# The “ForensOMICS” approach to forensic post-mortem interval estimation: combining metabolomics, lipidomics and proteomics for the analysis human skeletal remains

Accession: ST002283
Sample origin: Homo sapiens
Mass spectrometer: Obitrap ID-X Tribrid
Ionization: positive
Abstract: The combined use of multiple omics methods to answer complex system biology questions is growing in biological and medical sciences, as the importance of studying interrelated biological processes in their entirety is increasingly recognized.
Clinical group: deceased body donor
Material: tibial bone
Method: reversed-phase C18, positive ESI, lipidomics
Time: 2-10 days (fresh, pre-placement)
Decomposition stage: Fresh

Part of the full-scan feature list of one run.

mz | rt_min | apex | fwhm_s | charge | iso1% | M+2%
656.5835 | 6.28 | 3.6e6 | 7 | 1 | 38 | -
808.6673 | 6.28 | 3.3e6 | 12 | - | - | -
578.0801 | 6.28 | 2.0e6 | 14 | - | - | -
628.5526 | 6.28 | 1.5e6 | 11 | 1 | 46 | -
827.6013 | 6.28 | 1.4e6 | 16 | - | - | -
785.5919 | 6.28 | 7.6e5 | 20 | - | - | -
1022.7870 | 6.28 | 7.4e5 | 14 | - | - | -
753.9757 | 6.28 | 6.7e5 | 6 | - | - | -
834.6839 | 6.32 | 2.2e6 | 7 | 1 | 57 | -
809.6713 | 6.32 | 1.8e6 | 10 | 1 | 34 | -
575.5048 | 6.32 | 1.4e6 | 7 | 1 | 42 | -
583.4117 | 6.32 | 9.6e5 | 32 | - | - | -
786.6447 | 6.32 | 8.4e5 | 9 | - | - | -
447.3851 | 6.32 | 8.1e5 | 5 | - | - | -
802.6400 | 6.32 | 7.9e5 | 7 | 1 | 48 | -
591.5000 | 6.32 | 7.5e5 | 10 | - | - | -
717.5238 | 6.32 | 6.4e5 | 13 | - | - | -
576.4135 | 6.32 | 5.8e5 | 7 | - | - | -
680.8086 | 6.34 | 6.2e5 | 11 | - | - | -
682.5994 | 6.37 | 3.9e6 | 7 | 1 | 51 | -
631.4925 | 6.37 | 1.1e6 | 9 | - | - | -
660.5243 | 6.37 | 8.1e5 | 7 | - | - | -
706.5401 | 6.39 | 2.9e6 | 6 | 1 | 44 | -
810.6468 | 6.39 | 1.5e6 | 12 | 1 | 58 | -
842.6703 | 6.39 | 8.7e5 | 8 | - | - | -
909.7231 | 6.39 | 7.5e5 | 14 | - | - | -
931.6384 | 6.39 | 6.4e5 | 3 | 2 | 98 | -
797.4999 | 6.39 | 6.2e5 | 10 | 2 | 86 | -
974.7312 | 6.39 | 6.0e5 | 11 | - | - | -
753.9756 | 6.39 | 5.8e5 | 5 | - | - | -
756.0348 | 6.40 | 4.0e6 | 5 | 1 | 16 | -
836.0895 | 6.40 | 3.8e6 | 5 | 1 | 19 | -
796.6311 | 6.40 | 3.8e6 | 5 | - | - | -
658.5120 | 6.40 | 3.8e6 | 16 | 1 | 54 | -
680.5842 | 6.40 | 3.6e6 | 11 | - | - | -
992.7463 | 6.40 | 3.6e6 | 5 | - | - | -
806.6520 | 6.40 | 3.2e6 | 7 | 1 | 45 | -
1124.8262 | 6.40 | 3.2e6 | 5 | 1 | 56 | 23
1080.8001 | 6.40 | 3.1e6 | 4 | - | - | -
702.5383 | 6.40 | 3.1e6 | 6 | - | - | -
1036.7737 | 6.40 | 3.1e6 | 5 | 1 | 52 | 28
948.7204 | 6.40 | 3.0e6 | 5 | - | - | -
978.7616 | 6.40 | 2.9e6 | 19 | 1 | 60 | -
512.4173 | 6.40 | 2.7e6 | 6 | - | - | -
746.5647 | 6.40 | 2.7e6 | 6 | - | - | -
1168.8526 | 6.40 | 2.6e6 | 5 | - | - | -
879.6138 | 6.40 | 2.5e6 | 3 | 1 | 49 | -
994.7558 | 6.40 | 2.5e6 | 9 | 1 | 55 | -
816.6434 | 6.40 | 2.5e6 | 5 | - | - | -
800.0608 | 6.40 | 2.4e6 | 8 | 2 | 79 | -
840.6569 | 6.40 | 2.1e6 | 7 | 1 | 42 | -
644.4963 | 6.40 | 2.1e6 | 9 | 1 | 36 | -
772.6174 | 6.40 | 2.1e6 | 5 | - | - | -
844.0871 | 6.40 | 2.0e6 | 3 | - | - | -
964.7156 | 6.40 | 1.9e6 | 3 | - | - | -
814.6417 | 6.40 | 1.9e6 | 7 | 1 | 58 | -
901.6268 | 6.40 | 1.8e6 | 5 | 2 | 86 | -
822.0739 | 6.40 | 1.8e6 | 7 | 2 | 60 | -
1052.7689 | 6.40 | 1.8e6 | 4 | 1 | 53 | -
1008.7416 | 6.40 | 1.8e6 | 4 | 1 | 62 | -
626.5371 | 6.40 | 1.8e6 | 9 | 1 | 44 | -
905.6974 | 6.40 | 1.7e6 | 5 | - | - | -
601.5209 | 6.40 | 1.7e6 | 6 | 1 | 42 | -
756.5373 | 6.40 | 1.7e6 | 4 | - | - | -
950.7299 | 6.40 | 1.7e6 | 9 | - | - | -
1140.8210 | 6.40 | 1.7e6 | 4 | 1 | 54 | -
969.7407 | 6.40 | 1.7e6 | 5 | - | - | -
812.6619 | 6.40 | 1.6e6 | 7 | 1 | 58 | -
619.5311 | 6.40 | 1.6e6 | 7 | 1 | 52 | -
920.6897 | 6.40 | 1.6e6 | 5 | - | - | -
953.7489 | 6.40 | 1.5e6 | 5 | - | - | -
1184.8472 | 6.40 | 1.5e6 | 4 | 1 | 64 | -
1096.7951 | 6.40 | 1.4e6 | 5 | 1 | 67 | -
496.4227 | 6.40 | 1.4e6 | 5 | - | - | -
862.6269 | 6.40 | 1.4e6 | 5 | 1 | 47 | -
923.6402 | 6.40 | 1.3e6 | 5 | 2 | 100 | -
452.3965 | 6.40 | 1.2e6 | 6 | - | - | -
540.4487 | 6.40 | 1.2e6 | 8 | - | - | -
776.5748 | 6.40 | 1.2e6 | 5 | - | - | -
571.4620 | 6.40 | 1.2e6 | 6 | - | - | -
466.4117 | 6.40 | 1.1e6 | 7 | - | - | -
784.6309 | 6.40 | 1.1e6 | 8 | - | - | -
713.0108 | 6.40 | 1.1e6 | 2 | - | - | -
1002.7617 | 6.40 | 1.0e6 | 5 | - | - | -
945.6540 | 6.40 | 9.9e5 | 3 | 2 | 119 | -
868.6881 | 6.40 | 9.8e5 | 8 | - | - | -
584.4750 | 6.40 | 9.5e5 | 3 | - | - | -
983.7170 | 6.40 | 9.4e5 | 11 | 1 | 53 | -
672.5274 | 6.40 | 9.0e5 | 3 | - | - | -
687.4343 | 6.40 | 9.0e5 | 4 | - | - | -
597.7530 | 6.40 | 8.6e5 | 17 | - | - | -
866.1003 | 6.40 | 8.6e5 | 5 | - | - | -
1170.8587 | 6.40 | 8.3e5 | 6 | - | - | -
540.4122 | 6.40 | 7.9e5 | 6 | - | - | -
907.7065 | 6.40 | 7.9e5 | 5 | - | - | -
685.5673 | 6.40 | 7.5e5 | 4 | - | - | -
469.3947 | 6.40 | 7.1e5 | 5 | - | - | -
771.6172 | 6.40 | 7.0e5 | 8 | - | - | -
731.9621 | 6.40 | 6.9e5 | 8 | - | - | -
510.4382 | 6.40 | 6.9e5 | 9 | - | - | -
